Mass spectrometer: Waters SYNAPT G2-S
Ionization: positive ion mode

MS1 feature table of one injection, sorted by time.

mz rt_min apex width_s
191.106 3.06 7.2e2 27
234.133 3.06 7.0e2 11
168.083 3.06 4.9e2 9
297.181 3.06 4.8e2 8
315.086 3.06 4.2e2 9
151.039 3.08 1.9e3 6
136.076 3.08 9.3e2 15
165.091 3.08 8.2e2 7
434.239 3.08 7.8e2 6
455.164 3.08 6.3e2 6
439.193 3.08 5.4e2 6
373.149 3.08 5.2e2 12
189.053 3.08 4.8e2 10
197.117 3.09 1.6e3 11
292.166 3.09 7.4e2 5
179.107 3.09 6.7e2 6
218.092 3.09 6.1e2 4
758.218 3.09 6.1e2 38
209.081 3.09 4.7e2 13
182.118 3.11 2.4e3 6
233.091 3.11 1.1e3 14
287.091 3.11 7.9e2 9
160.097 3.11 6.5e2 21
267.059 3.13 8.9e2 16
267.097 3.13 4.9e2 13
197.059 3.13 4.5e2 12
257.108 3.13 4.4e2 11
290.150 3.15 1.7e3 23
167.082 3.15 1.5e3 20
112.112 3.15 1.3e3 19
155.045 3.15 1.1e3 16
158.467 3.15 6.6e2 13
179.046 3.16 1.1e3 13
513.185 3.16 7.7e2 4
158.411 3.16 5.5e2 14
227.091 3.16 5.5e2 11
158.457 3.16 4.8e2 5
251.043 3.16 4.7e2 11
281.114 3.16 4.5e2 9
165.066 3.18 1.9e3 14
140.107 3.18 1.6e3 23
244.118 3.18 1.6e3 11
213.087 3.18 1.5e3 14
343.150 3.18 1.4e3 6
302.150 3.18 1.0e3 11
158.397 3.18 7.0e2 9
178.032 3.18 6.3e2 5
325.141 3.18 6.2e2 7
216.087 3.18 4.9e2 11
158.436 3.18 4.7e2 13
295.078 3.18 4.4e2 28
285.145 3.20 2.4e3 8
259.096 3.20 8.0e2 6
163.040 3.20 7.8e2 12
181.102 3.20 7.2e2 9
158.354 3.20 4.8e2 10
256.104 3.21 2.3e3 17
191.046 3.21 1.7e3 14
196.073 3.21 1.7e3 15
285.123 3.21 1.5e3 12
121.101 3.21 1.4e3 8
128.107 3.21 8.4e2 8
125.034 3.21 7.1e2 14
195.174 3.21 6.8e2 6
411.198 3.21 6.6e2 8
158.430 3.21 6.5e2 8
112.076 3.21 6.4e2 28
213.185 3.21 5.8e2 8
158.447 3.21 5.3e2 14
158.402 3.21 4.6e2 12
245.078 3.21 4.6e2 11
145.029 3.21 4.3e2 12
167.070 3.23 8.5e2 16
324.229 3.23 6.6e2 5
334.337 3.23 5.6e2 15
392.134 3.23 5.1e2 5
158.392 3.23 5.1e2 7
279.134 3.26 1.9e3 6
177.055 3.26 1.2e3 9
297.154 3.26 7.5e2 11
385.206 3.26 6.1e2 6
158.459 3.26 5.0e2 25
179.118 3.26 4.4e2 14
319.135 3.28 1.3e3 7
341.179 3.28 1.1e3 6
147.044 3.28 8.4e2 18
363.162 3.28 8.1e2 7
343.043 3.28 7.1e2 14
423.161 3.28 4.8e2 7
154.061 3.29 1.4e3 6
175.148 3.29 9.9e2 7
379.136 3.29 8.1e2 9
335.112 3.29 5.0e2 9
266.149 3.31 1.7e3 6
256.085 3.31 6.6e2 11
516.245 3.31 5.8e2 4
327.165 3.31 5.4e2 7
103.054 3.33 7.6e2 8
399.125 3.33 6.3e2 5
445.075 3.35 1.8e3 4
503.116 3.35 1.5e3 4
182.058 3.35 1.4e3 10
158.060 3.35 1.4e3 6
217.097 3.35 1.3e3 13
244.079 3.35 9.3e2 10
197.117 3.35 9.2e2 10
166.053 3.35 7.3e2 10
199.087 3.35 7.1e2 5
269.045 3.35 5.3e2 8
138.055 3.36 2.3e3 14
294.057 3.36 2.1e3 8
305.160 3.36 1.1e3 5
220.083 3.36 8.0e2 7
242.069 3.36 6.7e2 7
294.144 3.36 6.2e2 5
246.054 3.36 6.0e2 7
121.028 3.36 5.8e2 6
197.128 3.36 5.6e2 6
189.102 3.36 5.1e2 3
167.087 3.36 4.5e2 7
238.093 3.38 1.8e3 7
206.117 3.38 1.3e3 6
188.070 3.38 1.2e3 7
186.076 3.38 1.2e3 9
188.092 3.38 8.0e2 7
239.139 3.38 7.2e2 7
332.134 3.40 1.8e3 6
144.370 3.40 8.8e2 5
144.411 3.40 7.4e2 8
144.399 3.40 5.6e2 6
505.096 3.40 5.4e2 6
144.424 3.40 5.2e2 6
256.048 3.42 2.4e3 7
102.055 3.42 1.5e3 25
144.378 3.42 8.0e2 10
351.139 3.42 5.8e2 6
244.154 3.42 5.4e2 12
198.077 3.42 5.4e2 9
229.064 3.42 5.2e2 8
223.019 3.42 4.7e2 5
283.164 3.43 8.1e2 10
299.127 3.43 7.1e2 6
275.196 3.43 6.3e2 7
270.051 3.43 5.6e2 4
215.048 3.45 1.9e3 3
154.086 3.45 1.8e3 7
134.060 3.45 1.7e3 6
275.091 3.45 1.5e3 5
136.039 3.45 1.3e3 8
144.045 3.45 1.2e3 5
199.076 3.45 1.1e3 4
152.057 3.45 1.1e3 13
227.069 3.45 1.1e3 6
184.108 3.45 1.0e3 5
128.071 3.45 9.7e2 14
140.070 3.45 8.6e2 9
219.101 3.45 8.5e2 5
226.119 3.45 6.0e2 7
206.102 3.45 5.2e2 15
235.167 3.45 5.2e2 15
249.114 3.45 4.9e2 7
256.118 3.45 4.4e2 4
265.120 3.47 2.3e3 7
107.049 3.47 2.1e3 7
162.022 3.47 2.1e3 7
209.117 3.47 1.6e3 10
179.049 3.47 1.5e3 4
173.132 3.47 1.4e3 6
142.086 3.47 1.4e3 4
152.071 3.47 1.4e3 7
236.091 3.47 1.4e3 4
194.067 3.47 1.4e3 5
179.070 3.47 1.3e3 7
165.091 3.47 1.3e3 6
191.143 3.47 1.3e3 5
178.086 3.47 1.1e3 6
209.154 3.47 1.0e3 8
137.023 3.47 9.9e2 5
223.074 3.47 9.4e2 4
170.081 3.47 8.9e2 9
235.133 3.47 8.7e2 9
114.066 3.47 8.5e2 18
147.044 3.47 8.2e2 6
175.111 3.47 8.2e2 12
147.080 3.47 7.3e2 9
186.077 3.47 7.0e2 8
179.107 3.47 6.6e2 8
137.096 3.47 6.6e2 7
242.114 3.47 6.2e2 10
237.054 3.47 6.2e2 10
242.101 3.47 6.0e2 4
191.106 3.47 5.9e2 12
451.124 3.47 5.8e2 11
177.127 3.47 5.7e2 10
108.044 3.47 5.6e2 8
233.154 3.47 5.5e2 7
516.116 3.47 5.4e2 6
168.032 3.47 5.2e2 10
131.050 3.47 4.8e2 4
109.065 3.47 4.5e2 8
